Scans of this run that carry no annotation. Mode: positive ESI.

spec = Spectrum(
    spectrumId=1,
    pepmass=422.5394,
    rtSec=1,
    peak_mz=np.array([149.0122, 131.0020, 167.0230, 393.9738, 351.9606, 116.9868, 100.9935]),
    I=np.array([999, 589, 357, 104, 86, 83, 82])
)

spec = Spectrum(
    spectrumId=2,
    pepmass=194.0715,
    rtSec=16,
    peak_mz=np.array([119.0189, 157.0345, 101.0074, 175.0460, 143.0196, 145.0344, 161.0298, 133.0344, 131.0178, 139.0241, 137.0289, 115.0246, 103.0315, 120.0187, 149.0291, 127.0214, 163.0437, 121.0155]),
    I=np.array([999, 747, 557, 537, 521, 490, 466, 443, 392, 350, 307, 290, 241, 210, 210, 208, 174, 172])
)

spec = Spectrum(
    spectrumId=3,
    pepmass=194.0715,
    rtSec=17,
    peak_mz=np.array([119.0185, 157.0352, 161.0298, 101.0074, 175.0449, 145.0336, 143.0189, 133.0343, 131.0188, 137.0292, 139.0236, 115.0239, 173.0301, 149.0292, 103.0300, 163.0443, 121.0404, 151.0472]),
    I=np.array([999, 525, 496, 487, 402, 343, 333, 322, 305, 293, 218, 171, 171, 168, 133, 130, 129, 124])
)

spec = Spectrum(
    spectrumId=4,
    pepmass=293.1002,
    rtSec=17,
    peak_mz=np.array([202.0606, 129.0307, 156.0368, 138.0357, 171.0416, 193.0554, 120.0248, 239.0440, 165.0416, 150.0364, 147.0309, 141.0309, 134.0225, 98.9744, 119.0176, 111.0200, 221.0329, 162.0364]),
    I=np.array([999, 324, 270, 217, 163, 153, 137, 128, 114, 105, 72, 71, 60, 59, 56, 54, 53, 51])
)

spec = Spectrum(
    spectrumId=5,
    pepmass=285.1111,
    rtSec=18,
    peak_mz=np.array([194.0717, 223.0668, 148.0473, 195.0715, 185.0666, 241.0770, 163.0525, 133.0413, 142.0474, 157.0353, 175.0451, 205.0555, 161.0301, 139.0417, 157.0515, 124.0371, 130.0450, 155.0548]),
    I=np.array([999, 272, 206, 176, 160, 136, 128, 120, 112, 104, 98, 92, 89, 87, 84, 75, 74, 63])
)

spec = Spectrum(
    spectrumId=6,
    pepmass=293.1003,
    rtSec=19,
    peak_mz=np.array([202.0606, 129.0307, 156.0366, 138.0356, 171.0421, 193.0558, 150.0364, 239.0443, 165.0421, 120.0250, 141.0312, 147.0321, 98.9739, 134.0226, 111.0197, 119.0172, 157.0393, 163.0446]),
    I=np.array([999, 354, 294, 235, 180, 151, 124, 113, 101, 97, 86, 83, 77, 69, 60, 54, 53, 51])
)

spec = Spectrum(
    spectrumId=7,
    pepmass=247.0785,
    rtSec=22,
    peak_mz=np.array([193.0022, 174.9909, 156.9809, 146.9958, 128.9867, 110.9743, 211.0134, 165.0081, 149.0647, 247.0810, 131.0008, 149.0126, 138.9706, 98.9815, 138.0538, 202.0633, 167.0234, 175.9991]),
    I=np.array([999, 570, 400, 398, 319, 217, 213, 193, 92, 80, 76, 68, 67, 66, 66, 62, 55, 47])
)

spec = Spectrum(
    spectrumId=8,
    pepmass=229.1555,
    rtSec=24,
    peak_mz=np.array([142.0867, 229.1554, 70.0631, 182.0271, 114.0537, 143.0876, 96.0789, 149.0657, 129.0322, 203.0767, 114.0910, 131.0196, 93.0200, 98.9750, 120.0259, 111.0222, 149.0274, 116.0688]),
    I=np.array([999, 788, 175, 99, 84, 76, 74, 70, 61, 56, 55, 44, 39, 38, 36, 35, 34, 34])
)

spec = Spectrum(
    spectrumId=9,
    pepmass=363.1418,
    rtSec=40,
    peak_mz=np.array([304.0934, 278.1142, 260.1051, 205.0671, 305.0988, 86.0340, 304.0450, 279.1165, 306.1003, 232.1068, 176.0727, 203.0551]),
    I=np.array([999, 383, 287, 137, 125, 106, 84, 61, 57, 56, 53, 51])
)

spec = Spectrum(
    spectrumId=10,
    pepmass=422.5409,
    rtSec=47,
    peak_mz=np.array([131.0017, 149.0125, 167.0257, 98.9741, 331.9615, 321.1085, 223.0533]),
    I=np.array([999, 982, 501, 334, 237, 231, 220])
)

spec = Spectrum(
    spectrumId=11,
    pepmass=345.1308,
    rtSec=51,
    peak_mz=np.array([345.1326, 302.1254, 185.1144, 284.1169, 132.0443, 259.1191, 327.1202, 194.0657, 151.0594, 257.0973, 242.0931, 176.0733, 150.0545, 232.1124, 303.1251, 133.0496, 328.1244, 134.0587]),
    I=np.array([999, 455, 445, 371, 295, 254, 230, 132, 108, 90, 72, 70, 60, 58, 56, 53, 53, 52])
)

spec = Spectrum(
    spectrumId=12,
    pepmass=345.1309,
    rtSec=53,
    peak_mz=np.array([345.1307, 302.1263, 185.1151, 284.1178, 327.1211, 259.1192, 132.0442, 194.0675, 232.1109, 242.0911, 134.0608, 111.0547, 149.0127, 151.0592, 277.1333, 257.1056, 231.0735, 217.0362]),
    I=np.array([999, 534, 392, 363, 348, 278, 203, 166, 164, 90, 79, 71, 68, 68, 68, 67, 63, 60])
)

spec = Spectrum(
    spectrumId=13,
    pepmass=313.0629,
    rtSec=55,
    peak_mz=np.array([149.0124, 131.0010, 167.0224, 211.0289, 193.0178, 239.0443, 257.0358, 193.0409, 150.0176, 149.0598, 240.0504, 175.0307, 116.9891, 164.9846, 175.0080, 229.0411, 203.0312, 215.0469]),
    I=np.array([999, 698, 544, 172, 110, 108, 94, 87, 86, 63, 62, 61, 61, 52, 51, 51, 47, 46])
)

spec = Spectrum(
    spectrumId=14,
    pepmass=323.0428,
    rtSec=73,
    peak_mz=np.array([164.9846, 148.9904, 205.0160, 261.0429, 177.0226, 146.9740, 231.0322, 116.9626, 159.0108, 206.9957, 134.9733, 150.9711, 174.9779, 229.0147, 162.9917, 187.0087, 90.9463, 176.9905]),
    I=np.array([999, 274, 250, 157, 133, 115, 83, 82, 78, 78, 75, 58, 46, 45, 44, 44, 43, 39])
)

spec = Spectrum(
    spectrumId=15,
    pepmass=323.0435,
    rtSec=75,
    peak_mz=np.array([164.9849, 148.9897, 205.0184, 261.0442, 206.9942, 176.9855, 116.9633, 177.0197, 134.9736, 187.0028, 149.0128, 233.0445, 207.0531, 263.0211, 162.9840, 229.0229, 231.0267, 132.9591]),
    I=np.array([999, 361, 318, 199, 181, 150, 146, 127, 111, 109, 104, 92, 80, 78, 77, 74, 72, 72])
)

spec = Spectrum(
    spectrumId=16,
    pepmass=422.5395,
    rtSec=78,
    peak_mz=np.array([149.0130, 131.0013, 167.0217, 289.0598, 306.9954, 112.9919]),
    I=np.array([999, 899, 489, 189, 131, 112])
)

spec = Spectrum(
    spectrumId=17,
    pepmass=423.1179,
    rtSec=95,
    peak_mz=np.array([221.0333, 277.0606, 203.0235, 185.0123, 239.0449, 249.0282, 331.0715, 278.0652, 222.0388, 131.0015, 193.0014, 149.0135, 167.0208, 349.0821, 267.0417, 254.9952, 174.9906, 156.9814]),
    I=np.array([999, 675, 451, 194, 182, 90, 84, 78, 67, 58, 56, 55, 48, 45, 39, 37, 31, 28])
)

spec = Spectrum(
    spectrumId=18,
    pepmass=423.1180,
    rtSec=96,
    peak_mz=np.array([221.0339, 277.0605, 203.0227, 239.0435, 185.0127, 131.0020, 249.0297, 278.0612, 149.0112, 331.0703, 222.0379, 193.0023, 167.0216, 267.0376, 329.0300, 236.9863, 295.0668, 174.9911]),
    I=np.array([999, 808, 477, 246, 149, 95, 91, 80, 78, 76, 61, 46, 45, 44, 42, 42, 40, 37])
)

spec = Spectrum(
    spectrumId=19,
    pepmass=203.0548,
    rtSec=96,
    peak_mz=np.array([123.0437, 149.0120, 131.0017, 112.0271, 117.0205, 128.9855, 136.0291, 84.0133, 121.0307, 93.0196, 146.9961, 90.0136, 165.0076, 103.0192, 124.0274, 112.9904, 119.0478, 145.0338]),
    I=np.array([999, 231, 226, 178, 168, 158, 120, 100, 93, 85, 84, 80, 73, 65, 62, 60, 59, 56])
)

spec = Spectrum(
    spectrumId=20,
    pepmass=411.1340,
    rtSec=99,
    peak_mz=np.array([204.0442, 411.1346, 224.0926, 124.0866, 108.0437, 156.0117, 288.0543, 186.0338, 92.0488, 225.0972, 208.0988, 122.0612, 240.0854, 121.0514, 205.0480, 279.0928, 93.0561, 133.0511]),
    I=np.array([999, 966, 656, 586, 432, 372, 256, 157, 122, 105, 95, 91, 82, 79, 73, 63, 47, 47])
)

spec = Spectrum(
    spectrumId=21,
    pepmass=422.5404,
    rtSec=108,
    peak_mz=np.array([131.0005, 149.0118, 249.0712, 167.0226, 221.0363, 116.9841, 277.0594, 295.0593, 239.0477]),
    I=np.array([999, 984, 627, 404, 317, 267, 240, 203, 181])
)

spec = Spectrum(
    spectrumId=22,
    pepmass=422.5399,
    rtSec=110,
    peak_mz=np.array([149.0117, 131.0006, 167.0237, 249.0716, 98.9756, 295.0645, 182.0599, 100.9914, 351.9623, 203.0266]),
    I=np.array([999, 990, 830, 525, 393, 284, 195, 174, 174, 167])
)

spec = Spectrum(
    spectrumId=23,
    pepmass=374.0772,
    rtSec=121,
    peak_mz=np.array([163.0392, 164.0411, 135.0441, 145.0287, 164.9808, 193.0539]),
    I=np.array([999, 110, 87, 80, 48, 46])
)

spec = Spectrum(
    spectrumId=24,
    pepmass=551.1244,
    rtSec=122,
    peak_mz=np.array([163.0393, 164.0411, 411.0566, 429.0658, 273.0282, 145.0272, 135.0453, 329.0558, 261.0289]),
    I=np.array([999, 188, 174, 140, 117, 92, 89, 61, 54])
)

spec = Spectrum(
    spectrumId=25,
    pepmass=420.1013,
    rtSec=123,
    peak_mz=np.array([163.0389, 131.0014, 149.0121, 167.0235, 145.0267, 135.0432, 164.0418, 273.0303, 411.0655, 255.0224, 249.0321, 250.0486, 231.0187, 349.0602, 393.0490, 167.0043, 146.0310, 341.0581]),
    I=np.array([999, 176, 171, 124, 117, 116, 101, 89, 73, 56, 54, 54, 52, 50, 47, 43, 41, 39])
)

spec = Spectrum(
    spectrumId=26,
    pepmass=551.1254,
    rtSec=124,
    peak_mz=np.array([163.0384, 164.0422, 429.0763, 273.0287, 411.0611, 405.0730, 255.0208, 329.0534, 145.0299, 321.0893, 135.0453, 411.0255, 412.0667, 374.0743]),
    I=np.array([999, 170, 122, 86, 81, 77, 69, 65, 61, 53, 51, 49, 47, 46])
)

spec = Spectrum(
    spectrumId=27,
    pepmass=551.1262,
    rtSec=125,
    peak_mz=np.array([163.0391, 429.0724, 164.0431, 135.0424, 273.0318, 411.0580, 393.0454, 379.0591, 430.0712, 249.0261, 405.0796, 311.0481, 323.0453]),
    I=np.array([999, 154, 91, 73, 69, 63, 58, 57, 49, 45, 43, 42, 37])
)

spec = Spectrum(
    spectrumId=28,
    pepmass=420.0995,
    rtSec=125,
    peak_mz=np.array([163.0395, 149.0127, 131.0011, 135.0447, 145.0278, 164.0409, 273.0268, 162.0388, 250.0504, 411.0626, 249.0264, 323.0450, 234.9891, 161.0130, 167.0231, 231.0182, 255.0161, 295.0610]),
    I=np.array([999, 139, 131, 123, 115, 114, 109, 90, 89, 84, 66, 62, 61, 59, 57, 53, 51, 51])
)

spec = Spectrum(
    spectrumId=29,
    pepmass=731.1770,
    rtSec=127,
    peak_mz=np.array([377.0843, 163.0393, 729.1652, 375.1264, 622.0342, 378.0880, 644.0076, 429.0721, 585.1127, 359.0643, 164.0439, 374.0691, 379.0909, 149.0087, 296.0628]),
    I=np.array([999, 484, 203, 158, 121, 93, 58, 51, 48, 47, 43, 41, 40, 39, 32])
)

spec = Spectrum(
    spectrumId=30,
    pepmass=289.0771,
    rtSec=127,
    peak_mz=np.array([163.0395, 149.0127, 135.0441, 167.0219, 145.0280, 130.9996, 164.0425, 245.0348, 263.0421, 117.0313, 217.0365, 89.0370, 143.0015, 237.0281, 249.0273, 189.0243, 195.0220, 185.0296]),
    I=np.array([999, 488, 335, 297, 265, 257, 155, 76, 74, 73, 72, 61, 58, 50, 48, 42, 38, 37])
)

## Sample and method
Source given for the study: food metagenome
Instrument: maXis
Study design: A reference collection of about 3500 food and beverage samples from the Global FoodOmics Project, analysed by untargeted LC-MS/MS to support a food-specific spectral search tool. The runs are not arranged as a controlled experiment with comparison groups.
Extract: ethanol
Material: food and beverage
Method: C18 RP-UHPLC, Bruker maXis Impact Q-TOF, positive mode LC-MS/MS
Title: Global Foodomics dataset 3500
